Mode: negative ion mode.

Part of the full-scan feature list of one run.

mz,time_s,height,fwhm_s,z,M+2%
137.011,29,5.0e1,11,-,-
174.956,43,3.5e2,5,-,-
617.890,43,1.0e2,3,-,-
648.849,43,9.9e1,3,-,-
892.795,43,4.8e1,3,-,-
272.955,43,9.6e2,5,-,-
288.934,43,6.2e2,4,1,-
402.914,43,4.4e2,4,1,40
516.894,43,4.3e2,3,1,64
274.958,43,4.1e2,5,1,-
502.916,43,4.0e2,3,1,-
386.938,43,3.5e2,4,-,-
273.960,43,3.4e2,4,-,-
501.920,43,3.1e2,4,-,-
630.874,43,2.2e2,3,1,89
532.872,43,2.2e2,4,1,37
614.894,43,1.7e2,3,-,-
388.938,43,1.7e2,3,-,-
616.896,43,1.6e2,3,-,-
418.894,43,1.5e2,4,-,-
744.853,43,1.3e2,3,-,-
760.833,43,1.2e2,3,-,-
633.866,43,1.2e2,3,-,-
762.830,43,1.1e2,2,-,-
730.877,43,1.1e2,3,-,-
519.885,43,1.1e2,3,-,-
747.846,43,1.0e2,4,-,-
860.834,43,1.0e2,3,-,-
130.976,43,9.8e1,3,-,-
728.879,43,7.9e1,3,-,-
634.866,43,7.7e1,4,-,-
520.890,43,7.5e1,4,-,-
729.878,43,7.0e1,3,-,-
732.865,43,6.9e1,3,-,-
500.919,44,4.9e2,4,-,-
114.987,44,3.8e2,5,1,19
746.855,44,1.4e2,3,-,-
763.816,44,7.6e1,3,-,-
776.809,44,7.1e1,3,-,-
875.810,44,6.6e1,3,-,-
988.787,44,5.5e1,2,-,-
304.913,44,1.2e2,5,-,-
158.975,46,9.1e2,6,1,17
242.938,46,8.3e2,2,-,-
662.744,46,1.6e2,2,-,-
578.783,46,1.4e2,2,-,-
145.933,46,7.9e1,3,-,-
380.841,47,1.1e3,3,-,-
548.762,47,8.9e2,3,-,-
632.723,47,7.6e2,3,1,51
716.683,47,6.7e2,3,-,-
800.645,47,6.1e2,3,-,-
884.608,47,4.5e2,3,1,84
718.689,47,4.4e2,3,-,-
550.762,47,4.2e2,3,-,-
968.567,47,3.4e2,3,-,-
970.573,47,3.3e2,2,-,-
1054.530,47,3.2e2,3,-,-
1052.527,47,3.2e2,2,-,-
1306.412,47,2.6e2,3,-,-
1474.350,47,1.6e2,3,-,-
804.652,47,1.4e2,2,-,-
720.683,47,1.1e2,2,-,-
1560.303,47,1.1e2,2,-,-
532.790,47,1.0e2,3,-,-
280.907,47,9.8e1,3,-,-
364.868,47,9.4e1,3,-,-
1305.415,47,9.4e1,3,-,-
448.832,47,8.5e1,2,-,-
1556.292,47,7.5e1,2,-,-
464.801,47,8.6e2,3,1,44
212.919,47,4.7e2,3,-,-
382.840,47,3.5e2,3,-,-
298.881,47,3.2e2,4,-,-
112.985,47,1.6e2,4,-,-
1388.369,47,1.2e2,3,-,-
214.921,47,8.6e1,2,-,-
297.884,47,7.3e1,2,-,-
128.956,48,2.6e3,3,-,-
890.565,48,6.0e2,2,-,-
722.644,48,5.4e2,2,-,-
638.679,48,5.1e2,2,-,-
892.565,48,4.8e2,2,-,-
554.721,48,4.5e2,2,-,-
640.679,48,2.9e2,2,-,-
1564.279,48,9.6e1,2,-,-
1482.310,48,7.2e1,4,-,-
470.759,48,4.9e2,2,-,-
130.959,48,2.6e2,3,-,-
388.798,48,1.7e2,2,-,-
676.871,48,1.1e2,3,-,-
592.907,48,9.8e1,2,-,-
129.964,48,7.4e1,3,-,-
257.066,49,3.8e2,2,-,-
131.082,49,1.5e2,4,-,-
760.817,49,1.1e2,3,-,-
104.034,49,5.7e2,2,-,-
154.062,49,1.3e2,4,-,-
131.043,50,1.0e3,3,-,-
333.059,50,2.0e2,6,-,-
113.035,50,1.5e2,2,-,-
132.029,50,8.8e2,2,-,-
128.034,50,2.5e2,2,-,-
109.040,50,1.7e2,2,-,-
208.055,51,1.5e3,2,-,-
162.939,51,9.2e2,2,-,-
245.042,51,3.7e2,4,-,-
164.939,51,6.9e1,3,-,-
195.049,52,1.7e2,3,-,-
259.020,52,1.1e2,7,-,-
102.056,52,6.0e1,4,-,-
165.039,53,1.0e2,5,-,-
603.001,53,1.6e2,4,-,-
478.138,54,7.1e1,3,-,-
565.044,55,7.0e2,14,1,-
606.075,55,1.5e2,4,-,-
316.741,55,1.2e2,3,-,-
261.072,55,8.5e1,3,-,-
549.051,55,5.6e1,7,-,-
606.065,56,2.0e2,6,-,-
232.885,56,1.4e2,3,-,-
535.038,56,8.5e1,10,-,-
439.077,56,1.1e3,2,1,5
781.201,56,2.6e2,2,-,-
854.076,56,1.7e2,4,-,-
1161.267,56,1.1e2,2,-,-
577.961,56,5.0e1,4,-,-
718.147,57,3.2e3,2,1,-
880.201,57,1.6e3,2,1,19
764.136,57,7.2e2,3,-,-
800.070,57,5.5e2,4,-,-
474.005,57,5.1e2,2,-,-
566.155,57,4.8e2,3,1,-
455.995,57,4.6e2,2,1,12
601.129,57,3.7e2,3,-,-
1060.267,57,3.1e2,3,-,-
754.079,57,2.5e2,2,-,-
899.147,57,2.3e2,2,-,-
194.928,57,2.3e2,3,-,-
519.992,57,1.7e2,2,-,-
766.138,57,1.6e2,2,-,-
1295.198,57,9.8e1,3,-,-
1043.167,57,8.6e1,3,-,-
538.097,57,7.2e1,4,-,-
110.975,57,6.3e1,2,-,-
897.032,57,4.7e1,3,-,-
378.032,57,2.1e3,3,1,-
791.034,57,1.5e3,4,1,36
424.023,57,1.5e3,3,1,8
423.031,57,1.4e3,3,-,-
341.106,57,8.7e2,4,1,-
801.067,57,5.4e2,2,1,20
845.057,57,4.8e2,2,1,-
926.194,57,4.8e2,2,-,-
358.028,57,2.7e2,3,-,-
501.981,57,2.7e2,2,-,-
503.160,57,2.1e2,3,-,-
1039.146,57,1.7e2,3,-,-
1214.074,57,1.3e2,2,-,-
179.057,57,1.3e2,4,-,-
856.168,57,8.5e1,3,-,-
771.054,57,6.9e1,4,-,-
1066.198,57,6.3e1,2,-,-
981.158,57,5.7e1,3,-,-
946.146,57,5.2e1,4,-,-
947.127,57,4.7e1,2,-,-
837.022,58,1.3e3,3,1,35
883.018,58,2.8e2,3,-,-
436.043,58,2.4e2,3,-,-
1252.027,58,1.1e2,2,-,-
851.046,58,5.1e1,4,-,-
476.992,58,2.2e2,4,-,-
557.949,58,2.0e2,6,-,-
522.977,58,1.2e2,5,-,-
972.957,58,8.4e1,6,-,-
937.989,58,6.7e1,4,-,-
559.946,58,6.3e1,7,-,-
974.950,58,4.8e1,3,-,-
511.960,59,3.9e2,10,1,-
926.958,59,1.0e2,5,-,-
892.020,59,1.0e2,3,-,-
133.013,59,1.6e2,12,-,-
603.004,59,5.9e1,9,-,-
566.051,61,1.2e2,6,1,-
647.883,61,8.6e1,6,-,-
115.003,61,1.1e2,13,-,-
194.931,61,5.3e1,5,-,-
379.036,65,6.0e1,4,-,-
535.044,65,5.4e1,3,-,-
379.040,66,5.9e1,4,-,-
503.160,68,1.5e2,5,1,10
424.021,78,1.5e3,3,1,-
423.030,78,1.4e3,3,-,-
883.009,78,6.0e2,2,-,-
845.054,78,4.0e2,2,1,42
358.024,78,3.9e2,3,-,-
885.011,78,2.3e2,3,-,-
501.981,78,9.6e1,3,-,-
557.949,78,5.7e1,5,-,-
643.173,79,7.3e1,3,-,-
344.031,80,9.7e1,3,-,-
307.082,80,5.7e1,5,-,-
337.076,81,2.3e2,4,1,-
359.995,87,1.9e2,10,-,-
359.992,87,1.6e2,7,-,-
143.045,88,8.6e1,8,-,-
210.088,88,7.1e1,9,-,-
651.110,88,6.6e1,5,-,-
338.067,88,5.9e1,6,-,-
666.068,88,1.8e2,7,-,-
307.080,88,1.4e2,8,-,-
667.072,88,1.3e2,6,1,-
358.020,88,8.0e1,4,-,-
306.072,89,7.9e2,9,-,-
272.087,89,2.2e2,9,1,-
358.991,89,2.1e2,4,-,-
344.031,89,1.7e2,7,-,-
128.035,89,7.6e1,9,-,-
160.007,89,4.8e1,7,-,-
254.079,89,1.3e2,10,-,-
637.118,89,6.0e1,7,-,-
969.182,91,4.6e1,5,-,-
540.050,93,4.2e2,5,1,6
422.029,93,5.1e1,14,-,-
436.039,97,4.1e2,8,-,-
437.042,98,7.5e1,7,-,-
438.038,99,6.3e1,3,-,-
128.034,100,1.2e2,10,-,-
358.028,103,1.1e2,9,-,-
312.103,110,6.7e1,3,-,-
763.207,112,1.8e2,4,-,-
765.222,113,6.0e1,3,-,-
665.058,113,1.9e2,5,1,30
611.137,114,2.1e3,4,1,14
664.052,114,1.8e2,4,-,-
649.096,114,9.3e1,3,-,-
635.101,114,5.9e1,3,-,-
513.142,115,1.5e2,6,1,-
1339.387,115,5.1e1,4,1,8
515.159,118,1.6e2,3,-,-
645.183,118,1.6e2,4,1,-
763.211,119,1.9e2,3,1,-
1059.318,120,6.4e1,4,-,-
647.203,121,2.2e2,4,-,-
450.053,121,1.3e2,4,-,-
685.182,123,1.3e2,3,1,-
1191.359,124,4.8e1,3,-,-
645.186,126,1.3e2,4,1,-
340.126,131,1.2e2,2,-,-
479.045,133,5.4e1,3,-,-
500.139,134,6.6e2,3,1,5
509.055,136,9.5e1,3,-,-
325.104,138,5.3e1,2,-,-
536.110,139,5.0e2,3,1,16
147.066,139,7.7e1,3,-,-
590.031,139,5.0e1,2,-,-
464.072,144,3.5e2,2,1,-
481.057,144,2.6e2,3,1,17
119.050,145,5.0e1,2,-,-
224.055,145,4.0e2,4,1,-
509.054,145,1.0e2,3,1,-
208.060,146,1.6e2,3,-,-
161.046,148,5.1e1,3,-,-
141.017,150,5.2e1,4,-,-
338.088,154,2.3e2,3,-,-
409.035,155,2.3e2,3,-,-
865.977,155,2.1e2,3,1,40
410.036,155,1.1e2,2,-,-
837.029,155,9.5e1,3,-,-
835.055,155,8.6e1,3,-,-
407.032,155,1.6e3,3,-,-
408.023,155,1.6e3,3,-,-
422.023,155,4.5e2,5,1,18
479.041,155,2.0e2,3,-,-
813.066,155,1.8e2,2,-,-
504.947,155,1.6e2,4,-,-
477.023,155,1.2e2,5,-,-
851.028,155,9.0e1,3,-,-
505.959,155,4.9e1,2,-,-
382.099,159,9.4e1,3,-,-
316.075,160,3.4e2,3,-,-
413.991,160,1.2e2,3,-,-
317.073,160,7.2e1,4,-,-
153.019,160,6.2e1,2,-,-
374.058,161,3.5e2,3,-,-
322.095,161,1.1e2,3,-,-
218.103,163,6.8e1,2,-,-
727.187,164,4.5e1,4,-,-
138.055,166,1.1e2,3,-,-
404.004,170,6.5e1,5,-,-
451.053,170,6.3e1,3,-,-
479.089,171,4.4e2,3,-,-
478.079,172,2.2e3,3,-,-
480.084,172,4.3e2,3,1,9
197.045,172,9.0e1,2,-,-
359.101,172,7.2e1,3,-,-
353.098,173,1.6e2,3,-,-
576.997,173,7.7e1,4,-,-
435.140,176,1.2e2,3,-,-
447.112,177,1.1e2,4,-,-
727.192,178,2.7e2,3,-,-
306.076,187,7.6e1,5,-,-
420.042,188,6.7e2,2,-,-
422.044,188,1.4e2,3,-,-
421.053,188,1.2e2,4,-,-
508.096,188,5.4e2,3,1,22
436.038,188,3.1e2,4,1,-
605.159,192,6.7e2,3,1,-
767.249,192,4.9e1,2,-,-
285.059,193,5.2e2,3,-,-
286.066,193,8.9e1,3,-,-
161.080,193,2.1e2,3,-,-
343.068,198,1.4e2,3,1,-
551.176,198,1.4e2,4,1,-
493.090,203,3.1e3,2,-,-
494.098,203,2.7e3,3,-,-
428.105,203,3.8e2,4,-,-
496.105,203,1.5e2,4,-,-
995.074,203,1.0e2,3,1,-
1489.200,203,7.6e1,3,-,-
987.218,203,7.5e1,2,-,-
1486.190,203,5.8e1,2,-,-
449.030,203,2.5e3,4,-,-
940.160,203,1.3e3,3,1,31
572.060,203,3.6e2,3,1,19
860.203,203,2.6e2,3,-,-
993.074,203,2.4e2,3,-,-
1442.141,203,2.1e2,3,1,53
1441.143,203,1.2e2,2,-,-
964.132,203,9.0e1,3,-,-
962.149,203,8.7e1,4,-,-
1488.209,203,4.6e1,3,-,-
447.688,204,1.7e3,3,-,-
815.154,204,1.1e3,3,1,23
895.112,204,9.9e2,3,1,29
447.548,204,9.1e2,2,-,-
527.012,204,4.8e2,3,1,20
1024.174,204,1.9e2,3,-,-
1397.097,204,1.7e2,3,-,-
927.105,204,1.7e2,3,-,-
259.014,204,1.3e2,3,-,-
290.985,204,1.2e2,3,-,-
241.003,204,1.2e2,3,-,-
576.113,204,8.3e1,3,-,-
545.015,204,7.9e1,5,-,-
480.054,204,7.0e1,3,-,-
429.103,204,6.9e1,3,-,-
1026.179,204,6.5e1,3,-,-
1389.232,204,5.8e1,3,-,-
1446.137,204,5.6e1,2,-,-
948.026,204,4.2e2,3,1,30
479.044,204,3.4e2,4,-,-
917.089,204,1.6e2,4,1,106
1399.091,204,1.2e2,3,1,38
388.075,204,9.7e1,3,-,-
933.070,204,9.5e1,4,1,-
1396.079,204,9.2e1,2,-,-
445.036,204,8.9e1,4,-,-
448.567,204,4.6e1,3,-,-
463.051,205,1.7e2,5,1,-
477.030,205,5.9e1,3,-,-
451.052,206,2.0e2,8,1,17
299.080,206,5.9e1,2,-,-
223.061,207,2.8e2,3,-,-
385.113,207,9.5e1,2,-,-
160.040,210,1.0e2,3,-,-
137.010,211,4.9e1,23,-,-
388.073,211,5.1e2,3,-,-
390.073,212,7.1e1,3,-,-
446.114,213,1.3e2,3,-,-
755.201,214,2.3e2,3,-,-
756.214,214,7.9e1,3,-,-
275.152,216,9.8e1,3,1,-
609.137,216,4.8e1,2,-,-
847.146,217,7.0e1,5,-,-
315.028,218,1.1e2,3,-,-
299.078,221,7.8e1,2,-,-
508.097,222,1.5e2,6,-,-
247.064,222,7.5e1,3,-,-
408.092,223,1.7e2,3,1,-
793.134,224,4.7e1,3,-,-
739.203,225,3.4e3,3,1,9
838.138,225,1.5e2,3,-,-
1133.310,225,1.0e2,4,1,-
837.170,225,7.3e1,4,-,-
792.113,225,6.1e1,3,-,-
802.201,225,5.8e1,2,-,-
1085.297,225,1.5e2,2,1,-
839.129,225,1.1e2,4,-,-
443.999,226,8.4e1,3,-,-
594.145,226,2.2e2,3,-,-
443.110,228,1.6e2,3,-,-
607.172,230,7.0e1,3,-,-
386.113,230,1.2e3,3,1,-
205.044,230,1.1e3,2,-,-
223.057,230,9.4e2,3,-,-
824.144,230,5.8e2,3,1,16
247.060,230,4.8e2,3,-,-
530.035,230,3.9e2,5,-,-
1210.269,230,2.7e2,3,1,-
